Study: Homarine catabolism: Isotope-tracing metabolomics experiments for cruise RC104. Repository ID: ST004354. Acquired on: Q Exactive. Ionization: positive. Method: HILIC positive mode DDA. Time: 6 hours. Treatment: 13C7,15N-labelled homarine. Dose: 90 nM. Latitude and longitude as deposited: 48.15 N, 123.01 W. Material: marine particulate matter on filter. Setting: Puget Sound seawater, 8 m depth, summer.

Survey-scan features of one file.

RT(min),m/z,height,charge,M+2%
7.87,183.1604,1.2e4,-,-
7.90,140.0681,2.7e4,-,-
7.90,229.9942,1.9e4,-,-
7.90,165.0635,1.5e4,-,-
7.90,112.0760,1.4e4,-,-
7.90,117.7625,1.3e4,-,-
7.90,112.0621,1.3e4,-,-
7.90,199.0926,1.1e4,-,-
7.92,235.1650,3.4e4,-,-
7.92,161.0920,2.9e4,-,-
7.92,511.2029,2.3e4,-,-
7.92,242.1020,1.6e4,-,-
7.92,162.9290,1.4e4,-,-
7.94,170.9697,4.0e4,-,-
7.94,95.0494,2.1e4,-,-
7.94,215.0889,1.6e4,-,-
7.94,110.0716,1.4e4,-,-
7.96,171.0277,5.0e4,-,-
7.96,117.9667,4.9e4,-,-
7.96,118.2058,3.6e4,-,-
7.96,221.0919,3.0e4,-,-
7.96,145.9854,2.3e4,-,-
7.96,118.1161,1.8e4,-,-
7.96,118.1212,1.7e4,-,-
7.96,100.0793,1.3e4,-,-
7.96,156.0508,1.3e4,-,-
7.96,118.1142,1.2e4,-,-
7.98,94.5459,5.4e4,-,-
7.98,118.1537,4.9e4,-,-
7.98,231.0283,4.1e4,-,-
7.98,60.0581,2.4e4,-,-
7.98,118.2051,2.3e4,-,-
7.98,275.0985,2.0e4,-,-
7.98,257.1492,1.1e4,-,-
7.98,275.1750,1.0e4,-,-
8.01,66.0345,2.8e4,-,-
8.01,134.0690,2.4e4,-,-
8.01,68.0501,2.0e4,-,-
8.01,242.1497,1.9e4,-,-
8.01,320.1700,1.6e4,-,-
8.01,213.0945,1.5e4,-,-
8.01,287.1183,1.2e4,-,-
8.01,242.2224,1.2e4,-,-
8.01,89.0796,1.2e4,-,-
8.01,299.0098,1.0e4,-,-
8.01,197.1284,1.0e4,-,-
8.01,226.1035,7.7e3,-,-
8.03,82.0143,4.8e4,-,-
8.03,205.1263,1.3e4,-,-
8.03,153.0505,1.1e4,-,-
8.04,233.0381,2.4e4,-,-
8.04,89.0714,1.5e4,-,-
8.04,236.1241,1.5e4,-,-
8.04,157.1699,1.3e4,-,-
8.04,179.1623,1.2e4,-,-
8.07,191.1389,2.2e4,-,-
8.07,179.1331,1.6e4,-,-
8.07,239.1422,1.2e4,-,-
8.07,158.1175,1.1e4,-,-
8.07,63.0641,9.2e3,-,-
8.07,113.0712,7.7e3,-,-
8.09,257.1527,5.6e4,-,-
8.09,182.0811,4.5e4,-,-
8.09,166.1073,2.6e4,-,-
8.09,152.0566,2.3e4,-,-
8.09,96.0448,2.2e4,-,-
8.09,111.0443,2.1e4,-,-
8.09,136.0617,1.5e4,-,-
8.09,142.0862,1.1e4,-,-
8.09,268.1037,1.0e4,-,-
8.09,193.1335,9.8e3,-,-
8.12,206.0965,2.5e4,-,-
8.12,119.0604,2.2e4,-,-
8.12,118.0711,1.8e4,-,-
8.12,226.1800,1.3e4,-,-
8.12,392.2869,1.0e4,-,-
8.12,100.0509,1.0e4,-,-
8.12,179.0636,9.0e3,-,-
8.12,77.0392,7.3e3,-,-
8.14,94.5461,5.0e4,-,-
8.14,231.1337,1.8e4,-,-
8.14,108.0684,7.5e3,-,-
8.14,190.0498,7.4e3,-,-
8.16,256.1289,3.2e4,-,-
8.16,234.0721,1.3e4,-,-
8.16,168.0253,1.1e4,-,-
8.16,216.0955,1.0e4,-,-
8.16,123.1169,9.6e3,-,-
8.16,267.1086,7.9e3,-,-
8.16,130.1338,6.9e3,-,-
8.18,141.0310,4.1e4,-,-
8.18,148.0967,3.0e4,-,-
8.18,164.0567,2.4e4,-,-
8.18,182.1539,1.8e4,-,-
8.18,314.1456,1.8e4,-,-
8.18,224.1644,1.1e4,-,-
8.18,172.0967,1.1e4,-,-
8.18,243.2065,1.0e4,-,-
8.18,186.0889,8.5e3,-,-
8.18,170.1287,7.9e3,-,-
8.18,258.1561,7.7e3,-,-
8.21,291.0694,1.7e4,-,-
8.21,256.2632,1.4e4,-,-
8.21,371.3263,8.7e3,-,-
8.23,269.0878,3.4e4,-,-
8.23,258.1446,1.4e4,-,-
8.23,315.3003,9.0e3,-,-
8.23,71.0691,6.5e3,-,-
8.25,213.0943,1.1e4,-,-
8.25,203.9555,9.6e3,-,-
8.27,185.0644,3.1e4,-,-
8.27,103.0869,1.6e4,-,-
8.27,154.0861,1.2e4,-,-
8.27,208.1403,1.1e4,-,-
8.27,288.9240,8.8e3,-,-
8.27,138.0263,6.9e3,-,-
8.30,82.0143,5.1e4,-,-
8.30,185.0770,2.1e4,-,-
8.30,117.1024,7.4e3,-,-
8.32,145.0719,3.1e4,-,-
8.32,218.1386,2.7e4,-,-
8.32,163.0825,1.8e4,-,-
8.34,160.1080,5.2e4,-,-
8.34,188.9415,9.2e3,-,-
8.34,201.0386,8.0e3,-,-
8.34,192.1746,7.3e3,-,-
8.37,211.1076,2.3e4,-,-
8.37,207.0589,2.3e4,-,-
8.37,206.0249,1.3e4,-,-
8.37,197.1284,8.4e3,-,-
8.37,304.2479,8.1e3,-,-
8.37,129.1387,6.8e3,-,-
8.39,276.1551,2.4e4,-,-
8.39,144.0781,7.5e3,-,-
8.39,142.0862,6.7e3,-,-
8.39,154.1338,6.6e3,-,-
8.41,215.0882,1.2e4,-,-
8.41,196.1081,1.1e4,-,-
8.41,222.9524,9.7e3,-,-
8.41,115.0603,6.8e3,-,-
8.44,139.0519,2.8e4,-,-
8.44,189.1597,2.3e4,-,-
8.44,481.1926,1.5e4,-,-
8.44,317.0778,8.6e3,-,-
8.44,311.9660,7.6e3,-,-
8.44,133.0760,6.9e3,-,-
8.46,195.1227,8.4e3,-,-
8.46,284.9268,8.3e3,-,-
8.46,253.9647,6.8e3,-,-
8.49,275.0907,3.5e4,-,-
8.49,139.0726,2.0e4,-,-
8.49,347.1445,1.9e4,-,-
8.49,205.0971,1.1e4,-,-
8.49,303.9587,1.1e4,-,-
8.49,208.0929,9.6e3,-,-
8.49,174.1237,8.8e3,-,-
8.49,239.9639,7.3e3,-,-
8.49,320.1093,6.5e3,-,-
8.51,199.1049,3.8e4,-,-
8.51,185.0920,3.1e4,-,-
8.51,137.9838,2.4e4,-,-
8.51,239.9847,1.4e4,-,-
8.51,314.0007,1.3e4,-,-
8.51,217.0887,1.2e4,-,-
8.51,221.9867,7.1e3,-,-
8.53,174.1124,3.9e4,-,-
8.53,223.9865,1.9e4,-,-
8.53,267.9762,1.7e4,-,-
8.53,133.0634,1.2e4,-,-
8.53,231.9828,1.2e4,-,-
8.53,176.1280,1.0e4,-,-
8.53,396.9697,9.7e3,-,-
8.53,63.0641,6.5e3,-,-
8.56,143.0551,1.0e4,-,-
8.56,109.0763,8.6e3,-,-
8.56,112.0620,7.9e3,-,-
8.56,224.1644,7.6e3,-,-
8.58,195.9743,1.6e4,-,-
8.58,244.9344,1.6e4,-,-
8.58,220.9194,8.3e3,-,-
8.60,179.9967,1.3e4,-,-
8.60,289.9581,8.8e3,-,-
8.60,258.1562,8.7e3,-,-
8.60,304.2478,8.6e3,-,-
8.60,129.1387,7.2e3,-,-
8.60,340.0283,7.2e3,-,-
8.62,124.0039,2.3e4,-,-
8.62,95.0495,1.6e4,-,-
8.62,137.9802,1.5e4,-,-
8.62,199.0059,9.6e3,-,-
8.62,222.0240,9.0e3,-,-
8.62,140.0043,8.8e3,-,-
8.62,231.1450,8.5e3,-,-
8.62,220.9899,7.1e3,-,-
8.64,197.0083,5.2e4,-,-
8.64,199.0413,2.9e4,-,-
8.64,219.9892,2.3e4,-,-
8.64,155.9817,1.8e4,-,-
8.64,269.0103,1.8e4,-,-
8.64,222.0970,1.5e4,-,-
